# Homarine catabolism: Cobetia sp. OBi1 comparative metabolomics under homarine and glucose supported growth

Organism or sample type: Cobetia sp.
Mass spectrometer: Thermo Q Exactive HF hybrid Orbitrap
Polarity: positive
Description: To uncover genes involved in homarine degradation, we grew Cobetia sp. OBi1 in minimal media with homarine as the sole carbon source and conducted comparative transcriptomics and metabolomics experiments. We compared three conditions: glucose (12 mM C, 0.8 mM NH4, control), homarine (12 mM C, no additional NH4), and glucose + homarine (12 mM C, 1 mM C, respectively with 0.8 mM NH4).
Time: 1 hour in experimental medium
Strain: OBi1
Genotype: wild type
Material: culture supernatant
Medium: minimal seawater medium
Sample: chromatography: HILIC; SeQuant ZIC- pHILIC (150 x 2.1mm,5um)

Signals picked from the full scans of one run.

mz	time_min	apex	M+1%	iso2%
158.118	0.09	6.1e5	-	-
139.018	0.09	5.5e5	-	-
85.077	0.09	5.2e5	-	-
125.108	0.09	4.4e5	-	-
117.114	0.09	4.1e5	-	-
124.040	0.09	3.8e5	-	-
142.087	0.09	3.2e5	-	-
155.118	0.09	3.1e5	-	-
126.128	0.09	3.1e5	-	-
86.097	0.09	2.6e5	-	-
145.097	0.09	2.0e5	-	-
144.102	0.09	1.9e5	-	-
129.103	0.09	1.9e5	-	-
122.097	0.09	1.6e5	-	-
89.108	0.11	5.1e5	-	-
164.067	0.11	4.2e5	-	-
259.148	0.13	1.3e6	13	-
383.400	0.13	3.0e5	30	-
93.022	0.14	9.2e5	-	-
102.092	0.14	5.8e5	8	-
284.164	0.16	1.4e6	11	4
297.160	0.16	8.3e5	11	-
100.076	0.16	5.9e5	-	-
269.035	0.16	5.8e5	-	-
324.077	0.16	4.9e5	-	-
339.265	0.16	4.7e5	-	-
194.085	0.16	4.1e5	-	-
95.019	0.16	3.6e5	-	-
144.077	0.16	2.7e5	-	-
369.135	0.16	2.0e5	-	-
296.046	0.17	6.6e6	4	-
341.104	0.17	1.2e6	-	-
284.197	0.17	4.5e5	19	-
520.356	0.17	2.9e5	37	-
309.041	0.19	1.1e6	-	-
327.207	0.19	2.3e5	15	-
312.196	0.19	1.8e5	-	-
100.076	0.20	5.6e5	7	-
382.131	0.20	2.2e5	-	-
354.099	0.22	3.4e5	-	-
124.087	0.25	4.7e5	-	-
71.061	0.30	2.1e5	-	-
100.076	0.31	4.5e5	-	-
95.025	0.41	1.6e5	-	-
100.076	0.52	3.9e5	-	-
94.066	0.55	4.5e5	-	-
110.061	0.58	7.8e5	-	-
265.004	0.69	3.6e5	5	-
75.101	0.77	2.2e5	-	-
86.061	0.79	2.3e5	-	-
110.061	0.85	6.1e5	-	-
89.108	0.88	2.2e5	-	-
138.055	0.99	2.5e5	-	-
125.083	1.02	1.8e5	-	-
70.066	1.16	3.7e5	-	-
112.062	1.16	2.1e5	-	-
89.108	1.18	2.2e5	-	-
122.082	1.26	2.2e5	-	-
277.062	1.29	3.2e5	-	-
328.101	1.46	2.7e6	19	5
356.223	1.48	2.3e5	24	-
328.191	1.49	4.4e6	21	2
283.133	1.49	2.4e6	21	2
237.128	1.49	2.1e6	19	-
265.123	1.49	1.9e6	21	2
341.186	1.49	2.1e5	21	-
342.170	1.51	3.1e5	20	-
237.091	1.52	2.2e6	18	-
255.102	1.52	1.7e6	17	-
300.160	1.52	1.5e6	19	-
432.239	1.52	4.4e5	29	-
415.212	1.52	3.5e5	30	-
473.266	1.52	2.9e5	28	-
300.069	1.54	5.7e6	17	4
460.270	1.54	4.5e5	26	-
269.118	1.54	1.6e5	-	-
277.084	1.54	1.5e5	-	-
209.097	1.58	1.9e5	-	-
195.138	1.58	1.6e5	-	-
104.071	1.63	9.9e5	-	-
264.069	1.63	1.6e5	-	-
239.128	1.64	5.0e5	16	-
183.078	1.64	1.9e5	-	-
163.076	1.66	6.3e5	12	-
158.154	1.66	4.0e5	15	-
309.228	1.66	2.6e5	-	-
101.060	1.66	2.6e5	-	-
477.206	1.67	3.0e5	-	-
202.144	1.67	1.8e5	-	-
199.181	1.69	2.4e6	11	-
207.160	1.69	6.4e5	11	16
224.186	1.69	4.1e5	10	-
313.142	1.69	2.2e5	-	-
173.081	1.69	2.0e5	-	-
119.069	1.69	2.0e5	-	-
211.133	1.69	1.6e5	-	-
217.107	1.70	7.3e5	13	-
234.134	1.70	2.4e5	-	-
105.034	1.70	2.3e5	-	-
180.160	1.72	4.2e6	9	-
251.186	1.72	1.7e6	12	-
107.071	1.72	1.7e6	6	-
226.181	1.72	1.1e6	14	-
244.191	1.72	9.5e5	13	-
89.060	1.72	6.9e5	-	-
289.249	1.72	4.2e5	17	-
211.097	1.72	4.1e5	-	-
144.139	1.72	3.1e5	-	-
296.244	1.72	1.8e5	-	-
163.133	1.73	1.7e7	8	-
149.060	1.73	8.9e5	9	-
130.087	1.73	4.0e5	-	-
208.191	1.73	2.8e5	-	-
259.148	1.73	2.5e5	-	-
153.091	1.75	1.6e5	-	-
208.155	1.75	1.6e5	-	-
191.128	1.76	2.3e5	-	-
75.101	1.76	2.1e5	-	-
171.150	1.78	1.4e7	10	-
130.159	1.78	6.9e5	13	-
199.189	1.78	2.3e5	-	-
213.160	1.78	1.9e5	-	-
194.118	1.78	1.8e5	23	-
130.123	1.78	1.6e5	-	-
196.170	1.79	1.7e7	13	1
149.118	1.79	5.5e5	-	-
73.066	1.79	4.1e5	-	-
254.223	1.79	4.0e5	17	-
179.128	1.79	3.3e5	-	-
229.203	1.79	2.8e5	-	-
155.107	1.79	2.5e5	-	-
237.170	1.79	1.9e5	-	-
180.102	1.81	3.4e5	-	-
183.102	1.81	3.1e5	-	-
246.171	1.81	2.2e5	-	-
242.223	1.81	1.9e5	-	-
302.197	1.82	2.1e6	15	-
198.186	1.82	1.9e6	-	-
225.197	1.82	4.6e5	14	-
176.107	1.82	1.9e5	-	-
194.154	1.84	1.8e6	15	-
432.281	1.84	5.2e5	19	-
230.176	1.84	3.9e5	-	-
379.333	1.84	3.8e5	29	-
275.233	1.84	2.7e5	-	-
196.118	1.84	2.0e5	-	-
109.102	1.84	1.9e5	-	-
184.170	1.85	5.5e7	12	1
193.144	1.85	1.7e6	8	-
142.123	1.85	8.9e5	9	-
367.333	1.85	8.1e5	28	-
210.170	1.85	6.9e5	8	78
238.202	1.85	4.9e5	13	-
117.092	1.85	2.9e5	-	-
210.092	1.85	2.0e5	-	-
135.102	1.87	3.6e6	6	3
388.255	1.87	1.0e6	18	-
215.053	1.87	8.2e5	15	-
152.128	1.87	5.2e5	-	-
156.139	1.87	4.3e5	-	-
139.076	1.87	3.8e5	-	-
223.154	1.87	2.1e5	-	-
95.086	1.87	1.6e5	-	-
182.154	1.88	8.9e5	13	-
165.113	1.88	6.2e5	-	-
344.229	1.90	1.5e6	17	-
182.139	1.90	3.9e5	-	-
134.091	1.90	1.6e5	-	-
173.060	1.93	1.4e6	13	-
94.066	1.93	7.8e5	-	-
157.134	1.93	2.8e5	-	-
327.202	1.93	2.1e5	-	-
162.092	1.93	2.1e5	-	-
229.032	1.93	2.0e5	21	-
202.098	1.93	1.8e5	-	-
300.202	1.95	1.7e6	14	-
283.176	1.95	8.0e5	10	4
110.061	1.95	5.3e5	-	-
168.139	1.95	2.0e5	-	-
273.058	1.95	1.9e5	-	-
166.087	1.96	2.2e6	12	-
385.984	1.96	2.0e5	-	-
419.021	1.99	4.4e5	31	-
143.107	1.99	3.2e5	-	-
200.165	1.99	2.1e5	-	-
126.092	1.99	1.8e5	-	-
198.149	2.01	5.2e5	11	-
464.079	2.01	1.6e5	31	-
256.176	2.02	1.4e6	11	-
102.092	2.02	6.5e5	7	-
167.107	2.02	5.6e5	13	-
248.186	2.02	4.8e5	12	-
216.160	2.02	3.2e5	-	-
185.118	2.02	3.0e5	12	-
261.218	2.02	2.2e5	-	-
148.076	2.02	1.7e5	-	-
239.149	2.04	2.9e6	10	-
284.207	2.04	1.8e5	-	-
100.076	2.07	9.8e6	5	-
117.103	2.08	3.2e5	-	-
174.055	2.10	4.7e5	-	-
257.027	2.10	3.9e5	16	-
152.128	2.10	2.5e5	-	-
239.017	2.10	1.7e5	-	-
172.134	2.11	3.1e5	-	-
138.092	2.11	2.1e5	-	-
211.144	2.11	1.9e5	-	-
114.092	2.13	8.5e7	6	-
227.176	2.13	2.4e6	13	-
212.150	2.13	1.4e6	9	-
94.066	2.13	1.2e6	8	-
155.118	2.13	8.8e5	7	-
96.081	2.13	6.4e5	10	-
138.055	2.13	6.0e5	-	-
115.089	2.13	2.9e5	-	-
426.014	2.13	2.8e5	22	-
364.072	2.13	2.7e5	-	-
112.076	2.13	2.1e5	-	-
97.065	2.13	2.0e5	-	-
451.427	2.13	1.9e5	-	-
109.077	2.13	1.6e5	-	-
195.123	2.14	6.6e6	9	-
83.061	2.14	3.6e6	-	-
240.181	2.14	5.2e5	-	-
115.123	2.14	3.0e5	-	-
133.086	2.14	2.4e5	-	-
358.208	2.16	2.1e5	-	-
140.034	2.16	2.0e5	-	-
247.202	2.21	2.0e5	-	-
128.107	2.21	1.9e5	-	-
158.118	2.22	5.4e5	9	-
184.134	2.22	4.7e5	13	-
146.060	2.22	4.4e5	-	-
280.176	2.22	4.4e5	-	-
132.102	2.22	3.9e5	-	-
217.108	2.22	3.4e5	-	-
118.087	2.22	1.6e5	-	-
202.181	2.24	2.5e6	11	-
174.055	2.24	2.0e6	12	-
314.186	2.24	1.5e6	-	-
152.071	2.24	1.3e6	9	-
359.243	2.24	1.0e6	-	-
421.093	2.24	1.0e6	29	-
135.097	2.24	9.7e5	15	6
192.096	2.24	6.8e5	-	-
196.155	2.24	6.7e5	-	-
315.191	2.24	6.6e5	23	-
360.249	2.24	4.6e5	-	-
187.145	2.24	4.1e5	-	-
385.984	2.24	3.9e5	-	-
202.144	2.24	3.9e5	-	-
156.102	2.24	3.2e5	-	-
216.124	2.24	3.2e5	-	-
124.076	2.24	2.7e5	-	-
155.107	2.24	2.6e5	-	-
232.155	2.24	2.3e5	-	-
172.097	2.24	2.2e5	-	-
200.129	2.24	2.2e5	-	-
218.139	2.24	2.1e5	-	-
313.179	2.24	2.0e5	-	-
193.103	2.24	2.0e5	-	-
98.061	2.24	2.0e5	-	-
91.055	2.24	1.7e5	-	-
142.087	2.24	1.6e5	-	-
151.097	2.25	4.8e6	6	5
168.123	2.25	2.6e6	6	65
188.129	2.25	1.3e6	-	-
138.055	2.25	1.3e6	10	-
233.186	2.25	9.6e5	-	-
186.113	2.25	8.6e5	8	-
110.061	2.25	7.8e5	7	11
88.040	2.25	7.5e5	-	-
150.076	2.25	6.0e5	-	-
71.061	2.25	5.9e5	-	-
142.123	2.25	5.9e5	-	-
144.102	2.25	4.8e5	-	-
190.108	2.25	4.7e5	10	-
125.083	2.25	4.5e5	-	-
130.087	2.25	4.0e5	-	-
124.113	2.25	3.6e5	-	-
270.155	2.25	3.6e5	-	-
89.060	2.25	3.5e5	-	-
253.129	2.25	3.5e5	-	-
290.208	2.25	2.1e5	-	-
197.129	2.25	2.0e5	-	-
171.102	2.25	1.9e5	-	-
125.096	2.25	1.8e5	-	-
196.097	2.25	1.8e5	-	-
227.139	2.25	1.7e5	-	-
107.086	2.25	1.6e5	-	-
124.087	2.27	1.6e6	7	-
98.072	2.27	2.2e5	-	-
125.071	2.30	3.0e5	-	-
477.206	2.31	2.8e5	22	9
499.188	2.31	1.8e5	20	-
171.113	2.33	8.4e5	10	-
277.062	2.33	4.5e5	-	-
89.108	2.33	2.1e5	-	-
104.071	2.34	1.5e6	6	-
261.088	2.34	9.7e5	-	-
72.082	2.34	5.4e5	-	-
122.082	2.34	3.5e5	-	-
342.170	2.34	3.1e5	-	-
94.066	2.36	4.4e5	-	-
86.061	2.36	3.4e5	-	-
106.087	2.38	1.7e5	-	-
297.160	2.41	3.1e5	-	-
353.937	2.42	3.5e5	-	-
144.982	2.44	1.2e6	4	41
172.076	2.45	8.7e5	13	-
89.072	2.47	2.7e5	-	-
144.077	2.47	2.1e5	-	-
367.095	2.50	1.2e6	-	-
94.066	2.53	5.7e5	-	-
100.113	2.53	1.7e5	-	-
146.060	2.67	2.3e5	13	-
97.040	2.70	4.0e5	-	-
96.045	2.74	6.8e5	7	4
130.087	2.79	3.9e5	-	-
94.066	2.80	7.5e5	-	-
110.061	2.82	4.3e5	-	-
122.082	2.82	2.6e5	-	-
130.087	2.88	5.0e5	-	-
130.087	2.96	4.8e5	-	-
100.076	2.96	4.2e5	-	-
234.078	2.97	1.7e5	-	-
61.040	2.99	2.4e5	-	-
110.061	3.00	4.2e5	-	-
125.083	3.00	1.8e5	-	-
148.097	3.00	1.7e5	-	-
86.061	3.05	2.0e5	-	-
122.082	3.19	2.6e5	-	-
74.061	3.20	2.6e5	-	-
309.041	3.42	8.0e5	-	-
111.056	3.43	2.6e5	7	-
170.081	3.49	6.8e5	9	-
354.099	3.49	2.2e5	-	-
341.104	3.51	5.6e5	-	-
96.045	3.52	3.5e5	-	-
112.062	3.62	1.5e5	-	-
72.082	3.63	4.4e5	-	-
100.076	3.63	3.6e5	-	-
324.077	3.66	2.0e5	-	-
117.074	3.66	2.0e5	-	-
98.061	3.69	2.4e5	-	-
116.071	3.71	3.6e6	-	-
100.076	3.71	3.8e5	-	-
124.040	3.72	4.0e6	7	-
119.061	3.74	1.0e6	8	-
61.040	3.74	2.7e5	-	-
96.045	3.75	5.0e5	-	-
150.113	3.77	6.2e5	-	-
100.076	3.78	3.6e5	-	-
110.061	3.80	5.2e5	-	-
72.082	3.80	3.5e5	-	-
230.248	3.89	1.8e5	18	-
71.061	3.91	2.8e5	-	-
61.040	3.92	2.9e5	-	-
269.035	3.97	3.8e5	-	-
339.265	3.97	2.1e5	-	-
110.061	3.98	5.1e5	-	-
296.046	4.00	3.7e6	4	-
149.024	4.00	8.2e5	-	-
208.101	4.00	2.7e5	-	-
72.082	4.04	3.2e5	-	-
115.123	4.04	2.4e5	11	-
239.106	4.17	1.3e7	8	4
284.164	4.17	1.5e6	10	-
276.196	4.17	7.3e5	-	-
194.085	4.17	3.8e5	-	-
88.076	4.20	9.7e6	4	-
89.080	4.20	4.0e5	6	-
338.057	4.21	4.7e5	8	-
268.015	4.23	3.6e5	-	-
86.061	4.26	1.9e5	-	-
212.096	4.32	3.8e6	-	-
383.154	4.32	3.1e5	-	-
338.342	4.34	1.1e6	23	-
144.077	4.34	3.5e5	-	-
86.061	4.40	2.5e5	-	-
250.988	4.41	4.4e6	-	-
265.004	4.41	5.2e5	-	-
213.099	4.43	3.0e5	-	-
292.015	4.43	1.8e5	-	-
112.062	4.45	2.3e6	3	-
71.061	4.45	2.7e5	-	-
115.123	4.45	2.4e5	-	-
273.090	4.45	1.6e5	-	-
181.102	4.46	3.4e5	-	-
277.200	4.46	1.6e5	-	-
284.197	4.54	2.8e5	-	-
120.102	4.61	2.0e5	-	-
110.061	4.64	3.5e5	-	-
124.040	4.67	4.3e5	-	-
72.082	4.72	3.4e5	6	-
122.082	4.73	2.7e5	-	-
96.045	4.78	7.3e6	6	-
177.055	4.81	2.7e5	-	-
174.137	4.86	3.8e5	9	-
114.092	4.86	2.9e5	-	-
